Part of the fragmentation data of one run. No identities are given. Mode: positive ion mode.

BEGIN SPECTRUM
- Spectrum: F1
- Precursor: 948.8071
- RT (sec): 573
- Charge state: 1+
# m/z	int %
229.0011	100
601.4861	73
769.6724	69
213.0062	29
214.9857	29
247.0115	25
325.0763	23
254.9620	21
267.0894	21
254.9985	21
281.1049	17
197.0111	16
240.9832	15
283.0845	15
232.9958	15
339.0915	13
268.9780	11
297.1006	11
435.2780	11
256.9775	11
299.0797	10
493.2657	10
END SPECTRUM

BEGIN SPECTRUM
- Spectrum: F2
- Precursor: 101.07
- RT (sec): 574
# m/z	int %
101.0713	100
101.0350	58
101.1077	31
101.0793	16
END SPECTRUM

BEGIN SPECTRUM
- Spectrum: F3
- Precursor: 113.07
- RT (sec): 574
# m/z	int %
113.1075	100
113.0713	77
113.0904	69
113.0837	15
113.0598	11
END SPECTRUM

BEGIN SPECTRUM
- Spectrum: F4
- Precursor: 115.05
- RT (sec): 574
# m/z	int %
115.0950	100
115.0503	39
115.0870	21
115.0761	18
115.1232	12
115.0194	2
END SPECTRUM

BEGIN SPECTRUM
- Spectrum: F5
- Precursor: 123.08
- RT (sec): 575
# m/z	int %
123.0794	100
108.0559	3
END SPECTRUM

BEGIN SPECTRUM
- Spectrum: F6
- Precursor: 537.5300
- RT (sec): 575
# m/z	int %
282.2787	100
281.2948	22
299.3053	12
300.0625	2
END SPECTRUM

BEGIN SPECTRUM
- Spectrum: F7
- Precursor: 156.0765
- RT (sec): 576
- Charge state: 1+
# m/z	int %
110.0715	100
139.0742	22
114.0665	17
156.0793	12
111.0917	2
139.1225	2
115.0507	2
END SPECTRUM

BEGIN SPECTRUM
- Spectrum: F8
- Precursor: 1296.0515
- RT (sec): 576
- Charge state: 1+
# m/z	int %
659.5211	100
685.5366	33
549.4861	21
571.4696	17
355.2844	12
409.3317	12
431.3134	10
377.2660	10
633.5027	10
383.3163	9
381.3005	7
405.2969	7
403.2799	7
575.4955	3
109.1017	2
547.4698	2
211.2054	2
END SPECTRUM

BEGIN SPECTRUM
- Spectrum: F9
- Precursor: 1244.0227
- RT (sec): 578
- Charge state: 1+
# m/z	int %
633.5057	100
523.4714	29
355.2839	24
377.2657	19
545.4535	18
383.3151	16
405.2972	12
211.2053	5
109.1014	4
239.2365	3
123.1167	2
END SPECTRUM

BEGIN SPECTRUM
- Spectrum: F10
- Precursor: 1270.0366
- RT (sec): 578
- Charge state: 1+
# m/z	int %
659.5214	100
633.5057	45
355.2838	25
549.4872	21
377.2658	19
571.4688	16
523.4712	14
383.3152	11
409.3314	10
431.3126	9
405.2969	8
545.4528	7
211.2054	5
381.2986	4
109.1015	4
403.2808	4
265.2527	2
239.2367	2
END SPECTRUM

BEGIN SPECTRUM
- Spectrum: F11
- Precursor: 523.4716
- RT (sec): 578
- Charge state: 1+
# m/z	int %
109.1015	100
523.4731	53
123.1169	44
111.1171	28
211.2051	28
137.1326	27
239.2368	7
447.3437	6
319.6870	4
END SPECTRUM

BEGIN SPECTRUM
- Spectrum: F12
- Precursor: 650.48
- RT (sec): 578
# m/z	int %
282.3151	100
520.5807	41
538.5912	15
522.5968	13
492.5500	9
496.5446	9
268.2998	7
454.4979	2
510.5600	2
END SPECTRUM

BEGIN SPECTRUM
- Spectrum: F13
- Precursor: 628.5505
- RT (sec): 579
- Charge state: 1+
# m/z	int %
355.2837	100
383.3151	77
523.4715	48
109.1015	29
211.2054	28
123.1169	17
239.2364	14
111.1171	10
327.2529	10
137.1323	9
411.3466	5
183.1738	3
151.1475	3
193.1946	2
125.1320	2
221.2254	2
END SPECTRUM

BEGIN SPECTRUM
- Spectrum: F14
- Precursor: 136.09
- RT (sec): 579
# m/z	int %
136.0867	100
109.0764	29
119.0606	6
109.0109	1
END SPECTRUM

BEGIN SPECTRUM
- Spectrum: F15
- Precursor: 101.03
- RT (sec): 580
# m/z	int %
101.0713	100
101.0349	66
101.1076	36
101.0792	16
END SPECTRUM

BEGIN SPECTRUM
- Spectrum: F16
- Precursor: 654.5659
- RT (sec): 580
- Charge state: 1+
# m/z	int %
355.2837	100
409.3307	47
549.4873	44
109.1014	33
381.2993	27
211.2054	25
383.3149	21
123.1169	18
265.2523	17
111.1171	14
121.1013	14
135.1168	14
149.1328	8
137.1326	8
239.2366	6
247.2419	5
151.1479	5
353.2689	5
237.2212	4
163.1480	4
145.0855	3
193.1952	3
END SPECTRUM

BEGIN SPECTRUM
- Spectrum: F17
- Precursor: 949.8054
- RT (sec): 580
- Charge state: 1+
# m/z	int %
229.0012	100
770.6764	79
602.4872	62
601.4876	36
213.0061	31
214.9854	30
230.0011	29
247.0109	27
281.1058	23
197.0118	20
769.6749	20
267.0898	18
254.9621	18
325.0750	16
254.9981	14
283.0843	14
299.0794	13
232.9958	12
268.9776	12
198.9905	11
240.9831	11
215.9856	11
END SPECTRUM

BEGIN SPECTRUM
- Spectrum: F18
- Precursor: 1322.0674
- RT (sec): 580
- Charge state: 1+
# m/z	int %
685.5363	100
711.5518	57
659.5220	47
575.5032	21
429.2990	21
383.3149	19
597.4882	17
407.3166	16
405.2977	16
409.3320	15
571.4662	10
431.3127	6
623.5045	5
355.2859	5
549.4893	5
601.5138	5
403.2839	4
633.5066	3
411.3497	3
123.1172	3
367.8845	3
584.7167	3
END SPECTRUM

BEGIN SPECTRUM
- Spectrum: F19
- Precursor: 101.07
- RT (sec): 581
# m/z	int %
101.0714	100
101.0349	60
101.1077	36
101.0792	16
END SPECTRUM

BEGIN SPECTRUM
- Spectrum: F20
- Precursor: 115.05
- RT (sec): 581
# m/z	int %
115.0950	100
115.0503	55
115.0872	22
115.0756	21
115.1232	15
END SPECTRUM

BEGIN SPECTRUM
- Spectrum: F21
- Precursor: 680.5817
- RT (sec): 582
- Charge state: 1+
# m/z	int %
383.3149	100
407.3148	68
109.1014	42
575.5029	40
381.2992	35
123.1168	27
121.1012	23
239.2365	19
263.2364	17
135.1166	16
409.3312	16
137.1324	12
149.1323	10
107.0856	9
111.1169	9
163.1477	8
265.2522	8
133.1013	7
245.2254	7
151.1477	6
145.0857	6
161.1320	6
END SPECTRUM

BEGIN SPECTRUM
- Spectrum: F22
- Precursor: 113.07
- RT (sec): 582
# m/z	int %
113.1075	100
113.0903	75
113.0713	60
113.0835	15
113.0597	8
END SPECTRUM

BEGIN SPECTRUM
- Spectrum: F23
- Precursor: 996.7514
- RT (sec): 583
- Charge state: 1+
# m/z	int %
229.0010	100
601.4851	71
433.2981	64
325.0767	55
409.1706	51
147.1198	48
339.0926	42
281.1050	40
293.1420	37
209.0477	37
214.9859	26
213.0063	25
254.9626	24
267.0894	24
254.9985	23
283.0845	22
247.0113	22
297.1002	22
493.2636	21
379.2514	20
299.0791	18
270.9931	16
END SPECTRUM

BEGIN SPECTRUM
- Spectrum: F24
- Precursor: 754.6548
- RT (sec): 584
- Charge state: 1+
# m/z	int %
439.3771	100
109.1014	44
509.4196	32
155.1426	29
565.4816	22
299.2584	19
123.1172	17
111.1169	16
127.1120	16
137.1323	15
263.2364	14
481.3867	14
537.4505	11
211.2053	10
467.4101	6
245.2261	6
593.5134	5
235.2424	5
281.2477	5
253.2527	4
239.2365	4
271.2256	4
END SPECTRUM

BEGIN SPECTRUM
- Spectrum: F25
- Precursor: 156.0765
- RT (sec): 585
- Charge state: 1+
# m/z	int %
110.0715	100
139.0738	27
114.0664	20
156.0794	12
139.1231	3
138.0663	3
114.1292	2
END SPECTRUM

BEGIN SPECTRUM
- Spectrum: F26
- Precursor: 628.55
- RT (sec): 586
# m/z	int %
355.2839	100
383.3148	40
239.2364	27
523.4719	22
123.1168	19
109.1014	18
211.2053	17
327.2521	7
111.1171	7
551.4998	4
137.1318	3
284.9715	3
285.0045	3
174.0498	3
END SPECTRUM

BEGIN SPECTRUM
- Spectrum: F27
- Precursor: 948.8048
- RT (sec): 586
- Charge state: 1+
# m/z	int %
229.0012	100
769.6727	67
601.4849	63
213.0060	26
214.9855	26
247.0113	21
325.0765	20
254.9628	18
281.1049	17
254.9987	16
240.9834	16
267.0894	14
197.0112	14
283.0850	14
268.9779	13
435.2778	13
299.0793	11
232.9963	10
339.0920	10
493.2649	9
297.1003	9
449.2906	8
END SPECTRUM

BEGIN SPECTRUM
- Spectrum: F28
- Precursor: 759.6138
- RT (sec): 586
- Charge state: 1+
# m/z	int %
759.6093	100
321.2397	45
503.3694	27
531.3999	23
587.4623	22
293.2081	21
615.4960	16
439.3763	11
559.4329	7
109.1014	3
127.1124	2
155.1425	2
123.1174	2
481.3885	2
467.4124	2
509.4230	1
266.3194	1
280.9044	1
309.2191	1
285.8513	1
END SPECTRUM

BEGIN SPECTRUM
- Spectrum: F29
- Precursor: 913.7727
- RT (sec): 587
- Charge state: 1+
# m/z	int %
254.9624	100
240.9830	77
254.9987	75
325.0769	51
256.9780	43
268.9781	40
270.9936	35
274.9883	25
339.0906	22
493.2646	16
272.9733	14
327.0927	12
258.9935	11
257.0135	10
339.0566	10
507.2805	6
341.0727	6
409.1698	6
289.0042	5
341.1094	5
337.0757	3
273.0063	3
END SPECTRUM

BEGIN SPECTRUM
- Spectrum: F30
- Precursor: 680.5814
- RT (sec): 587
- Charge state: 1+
# m/z	int %
383.3149	100
407.3157	47
109.1014	45
575.5037	29
381.2998	29
145.0860	24
123.1169	23
121.1012	20
239.2368	19
495.2645	19
409.3351	16
135.1170	13
245.2258	13
137.1329	13
313.2735	13
263.2368	12
149.1326	12
161.1324	9
133.1011	8
107.0858	8
551.3282	7
163.1480	7
END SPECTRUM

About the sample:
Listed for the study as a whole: Homo sapiens, Felis catus
Acquired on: qExactive
This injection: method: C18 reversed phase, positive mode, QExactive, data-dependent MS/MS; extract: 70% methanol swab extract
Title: Fermentation Festival Samples GNPS
MassIVE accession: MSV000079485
